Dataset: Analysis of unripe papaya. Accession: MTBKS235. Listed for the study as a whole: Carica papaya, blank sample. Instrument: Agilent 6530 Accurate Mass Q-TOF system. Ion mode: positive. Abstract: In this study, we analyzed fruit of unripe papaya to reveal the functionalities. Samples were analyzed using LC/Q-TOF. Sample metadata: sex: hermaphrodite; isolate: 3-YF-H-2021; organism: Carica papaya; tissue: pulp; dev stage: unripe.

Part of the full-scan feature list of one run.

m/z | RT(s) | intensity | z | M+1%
255.936 | 4 | 2.0e3 | - | -
214.911 | 7 | 1.2e3 | - | -
182.979 | 9 | 2.2e3 | - | -
214.912 | 10 | 1.7e3 | - | -
255.940 | 11 | 1.9e3 | - | -
151.950 | 11 | 1.6e3 | - | -
223.986 | 13 | 1.9e3 | - | -
214.913 | 14 | 1.5e3 | - | -
112.956 | 14 | 1.3e3 | - | -
182.979 | 15 | 2.2e3 | - | -
255.941 | 16 | 1.9e3 | - | -
144.982 | 17 | 1.3e3 | - | -
151.949 | 17 | 1.6e3 | - | -
152.037 | 17 | 1.5e3 | - | -
128.023 | 19 | 1.3e3 | - | -
182.979 | 20 | 2.0e3 | - | -
130.962 | 20 | 1.4e3 | - | -
96.960 | 20 | 1.2e3 | - | -
182.974 | 21 | 2.1e3 | - | -
255.938 | 21 | 2.0e3 | - | -
214.914 | 22 | 1.3e3 | - | -
128.951 | 26 | 1.4e3 | - | -
152.036 | 26 | 1.3e3 | - | -
214.910 | 26 | 1.2e3 | - | -
214.914 | 26 | 1.3e3 | - | -
182.974 | 28 | 2.0e3 | - | -
96.961 | 28 | 1.2e3 | - | -
255.937 | 28 | 1.9e3 | - | -
182.979 | 29 | 2.3e3 | - | -
154.966 | 30 | 1.6e3 | - | -
130.964 | 31 | 1.7e3 | - | -
143.001 | 31 | 2.4e3 | - | -
142.960 | 33 | 1.3e3 | - | -
149.954 | 35 | 2.6e3 | - | -
255.939 | 35 | 1.5e3 | - | -
140.953 | 35 | 2.5e3 | - | -
140.956 | 37 | 2.3e3 | - | -
151.949 | 37 | 1.7e3 | - | -
154.967 | 38 | 1.4e3 | - | -
128.953 | 38 | 1.3e3 | - | -
182.978 | 39 | 2.3e3 | - | -
144.981 | 39 | 1.4e3 | - | -
130.965 | 39 | 1.6e3 | - | -
151.952 | 40 | 1.3e3 | - | -
152.037 | 40 | 1.3e3 | - | -
255.938 | 43 | 1.9e3 | - | -
175.976 | 44 | 1.2e3 | - | -
153.949 | 45 | 1.4e3 | - | -
143.000 | 47 | 2.7e3 | - | -
182.976 | 47 | 1.8e3 | - | -
153.032 | 48 | 1.2e3 | - | -
214.913 | 49 | 1.3e3 | - | -
140.953 | 50 | 2.7e3 | - | -
130.965 | 51 | 2.1e3 | - | -
140.956 | 53 | 2.3e3 | - | -
255.940 | 53 | 2.2e3 | - | -
152.037 | 54 | 1.4e3 | - | -
128.952 | 55 | 1.6e3 | - | -
153.948 | 55 | 1.2e3 | - | -
128.025 | 56 | 1.2e3 | - | -
151.950 | 56 | 1.8e3 | - | -
182.980 | 57 | 2.4e3 | - | -
128.954 | 63 | 1.4e3 | - | -
129.024 | 63 | 1.3e3 | - | -
143.000 | 64 | 2.6e3 | - | -
182.979 | 68 | 1.8e3 | - | -
223.989 | 69 | 1.9e3 | - | -
223.986 | 72 | 1.7e3 | - | -
182.976 | 74 | 1.9e3 | - | -
130.966 | 75 | 2.3e3 | - | -
255.940 | 80 | 1.5e3 | - | -
175.974 | 81 | 1.4e3 | - | -
143.001 | 82 | 2.3e3 | - | -
140.957 | 82 | 1.4e3 | - | -
175.976 | 83 | 1.3e3 | - | -
96.962 | 87 | 1.9e3 | - | -
182.979 | 89 | 2.0e3 | - | -
175.976 | 89 | 1.2e3 | - | -
140.954 | 94 | 1.8e3 | - | -
153.950 | 94 | 1.3e3 | - | -
128.953 | 95 | 1.5e3 | - | -
470.271 | 95 | 3.8e3 | 1 | 25
140.960 | 96 | 2.2e3 | - | -
216.121 | 96 | 1.2e3 | - | -
386.922 | 97 | 1.4e3 | - | -
216.126 | 97 | 1.3e3 | - | -
201.043 | 97 | 1.2e3 | - | -
400.902 | 98 | 1.9e3 | - | -
313.922 | 98 | 1.7e3 | - | -
268.014 | 98 | 1.7e3 | - | -
496.906 | 98 | 1.6e3 | - | -
639.884 | 98 | 1.6e3 | - | -
67.021 | 98 | 3.8e3 | - | -
184.022 | 98 | 3.1e3 | - | -
298.942 | 98 | 2.2e3 | - | -
423.954 | 98 | 2.1e3 | - | -
108.962 | 98 | 1.9e3 | - | -
297.948 | 98 | 1.8e3 | - | -
638.884 | 98 | 1.5e3 | - | -
244.000 | 98 | 1.5e3 | - | -
400.906 | 98 | 1.5e3 | - | -
199.995 | 98 | 1.2e3 | - | -
284.031 | 98 | 3.3e3 | - | -
244.004 | 98 | 2.2e3 | - | -
412.924 | 98 | 2.0e3 | - | -
337.966 | 98 | 2.0e3 | - | -
156.050 | 98 | 1.9e3 | - | -
263.934 | 98 | 1.6e3 | - | -
314.919 | 98 | 1.5e3 | - | -
526.904 | 98 | 1.4e3 | - | -
383.929 | 99 | 3.9e3 | - | -
269.949 | 99 | 3.4e3 | - | -
70.980 | 99 | 2.9e3 | - | -
138.973 | 99 | 2.7e3 | - | -
385.924 | 99 | 2.0e3 | - | -
336.920 | 99 | 1.9e3 | - | -
442.967 | 99 | 1.6e3 | - | -
154.967 | 99 | 1.5e3 | - | -
229.003 | 99 | 1.4e3 | - | -
328.897 | 99 | 1.4e3 | - | -
201.040 | 99 | 1.3e3 | - | -
300.905 | 99 | 1.2e3 | - | -
312.921 | 99 | 3.9e3 | - | -
398.906 | 99 | 2.5e3 | - | -
185.960 | 99 | 2.4e3 | - | -
440.969 | 99 | 1.9e3 | - | -
140.964 | 99 | 1.7e3 | - | -
270.028 | 99 | 1.5e3 | - | -
154.034 | 99 | 1.4e3 | - | -
284.931 | 99 | 1.2e3 | - | -
68.017 | 99 | 3.8e3 | - | -
272.951 | 99 | 3.6e3 | - | -
283.032 | 99 | 3.4e3 | - | -
410.925 | 99 | 2.7e3 | - | -
299.046 | 99 | 2.3e3 | - | -
640.885 | 99 | 1.8e3 | - | -
297.945 | 99 | 1.7e3 | - | -
425.955 | 99 | 1.7e3 | - | -
271.947 | 99 | 1.6e3 | - | -
424.955 | 99 | 1.6e3 | - | -
498.911 | 99 | 1.6e3 | - | -
496.911 | 99 | 1.5e3 | - | -
222.937 | 99 | 1.4e3 | - | -
354.971 | 99 | 1.4e3 | - | -
265.933 | 99 | 1.3e3 | - | -
386.923 | 99 | 2.1e3 | - | -
167.013 | 99 | 1.9e3 | - | -
222.941 | 99 | 1.6e3 | - | -
115.021 | 99 | 1.5e3 | - | -
414.895 | 99 | 1.4e3 | - | -
189.102 | 99 | 1.4e3 | - | -
309.974 | 99 | 1.3e3 | - | -
114.987 | 100 | 3.1e3 | - | -
69.984 | 100 | 2.9e3 | - | -
186.067 | 100 | 2.7e3 | - | -
257.936 | 100 | 2.0e3 | - | -
113.009 | 100 | 1.7e3 | - | -
411.924 | 100 | 1.6e3 | - | -
221.150 | 100 | 1.4e3 | - | -
256.977 | 100 | 3.3e3 | - | -
187.064 | 100 | 2.3e3 | - | -
257.939 | 100 | 1.7e3 | - | -
383.201 | 101 | 1.9e3 | 1 | 20
187.066 | 101 | 1.9e3 | - | -
129.978 | 101 | 1.3e3 | - | -
230.892 | 101 | 1.2e3 | - | -
233.150 | 101 | 1.7e3 | - | -
216.124 | 101 | 1.3e3 | - | -
140.961 | 101 | 1.8e3 | - | -
922.010 | 102 | 2.4e3 | - | -
128.953 | 103 | 1.3e3 | - | -
175.975 | 103 | 1.2e3 | - | -
452.258 | 103 | 1.2e3 | - | -
188.174 | 104 | 1.3e3 | - | -
122.964 | 104 | 3.2e3 | - | -
158.002 | 104 | 2.3e3 | - | -
295.158 | 104 | 2.3e3 | - | -
218.603 | 104 | 1.7e3 | - | -
295.153 | 104 | 2.9e3 | - | -
350.228 | 104 | 2.3e3 | - | -
140.956 | 104 | 2.2e3 | - | -
130.965 | 104 | 1.9e3 | - | -
145.144 | 105 | 3.2e3 | - | -
307.197 | 105 | 3.1e3 | - | -
142.084 | 105 | 1.7e3 | - | -
166.073 | 105 | 1.8e3 | - | -
142.960 | 105 | 1.3e3 | - | -
166.070 | 105 | 2.2e3 | - | -
146.081 | 105 | 2.0e3 | - | -
308.207 | 105 | 1.9e3 | - | -
97.029 | 105 | 1.8e3 | - | -
115.039 | 105 | 1.6e3 | - | -
273.144 | 105 | 1.5e3 | - | -
128.072 | 105 | 1.5e3 | - | -
209.098 | 105 | 2.8e3 | 2 | 36
224.599 | 105 | 2.2e3 | - | -
246.179 | 105 | 2.2e3 | - | -
185.069 | 105 | 2.0e3 | - | -
123.078 | 105 | 1.5e3 | - | -
110.068 | 106 | 1.9e3 | - | -
